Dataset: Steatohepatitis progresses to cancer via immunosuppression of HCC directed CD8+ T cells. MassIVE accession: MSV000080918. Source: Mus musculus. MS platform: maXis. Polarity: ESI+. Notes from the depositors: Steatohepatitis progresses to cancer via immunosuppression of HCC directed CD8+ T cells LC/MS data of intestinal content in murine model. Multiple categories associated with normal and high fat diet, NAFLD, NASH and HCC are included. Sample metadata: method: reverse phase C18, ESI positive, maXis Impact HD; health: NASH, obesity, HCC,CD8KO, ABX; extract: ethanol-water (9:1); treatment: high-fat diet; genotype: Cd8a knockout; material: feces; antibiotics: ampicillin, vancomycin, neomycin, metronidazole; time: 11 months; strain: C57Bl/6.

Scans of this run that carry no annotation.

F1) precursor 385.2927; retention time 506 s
> 30 %: 385.293
5–30 %: 81.070	95.085	125.018	136.118	148.059	149.135	189.031	193.166	233.225	235.202	241.105	244.964	283.964	290.863	300.288	334.890	346.158	360.262	364.060	367.334	383.242

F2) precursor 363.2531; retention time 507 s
> 30 %: 363.255
5–30 %: 93.056	149.027	151.077	151.096	203.019	277.268	285.227	331.388	339.121	353.196	361.245
≤ 5 %: 89.061

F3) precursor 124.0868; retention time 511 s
> 30 %: 124.088
5–30 %: 84.960	113.963	115.965

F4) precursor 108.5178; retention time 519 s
> 30 %: 87.005	95.012	96.012
5–30 %: 77.999

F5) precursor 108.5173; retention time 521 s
> 30 %: 98.512
5–30 %: 87.005	96.010	96.146	105.521
≤ 5 %: 100.679

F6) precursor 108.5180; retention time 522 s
> 30 %: 87.003	96.008
5–30 %: 77.995	96.122	105.015

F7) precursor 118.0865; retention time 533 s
> 30 %: 118.086
5–30 %: 96.995

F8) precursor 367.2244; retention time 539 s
> 30 %: 367.228
5–30 %: 115.043	128.054	145.103	148.084	162.039	164.988	167.100	189.069	197.076	219.075	225.038	305.914	324.099	324.136	335.160	351.299	357.184	365.307
≤ 5 %: 147.091	249.118	365.101

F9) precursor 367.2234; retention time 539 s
> 30 %: 367.219
5–30 %: 91.053	121.101	147.076	149.095	178.980	186.074	191.015	191.077	247.846	263.244	267.130	307.107	322.026	322.206	326.098	337.213	349.228	352.107	362.208	365.237	365.298

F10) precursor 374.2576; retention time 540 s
> 30 %: 337.210	374.262
5–30 %: 83.083	116.981	131.002	149.013	151.148	155.061	166.170	170.007	190.094	205.001	214.049	229.150	243.136	303.145	319.195	338.173	346.127	354.334	356.091	372.269

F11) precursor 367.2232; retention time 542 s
> 30 %: 367.223
5–30 %: 86.098	104.055	106.063	130.104	160.038	163.923	189.167	193.059	193.073	215.181	227.204	233.222	253.144	268.167	309.277	325.672	326.342	327.253	345.255	365.163	365.243

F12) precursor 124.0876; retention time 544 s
> 30 %: 124.089
5–30 %: 105.934	115.966
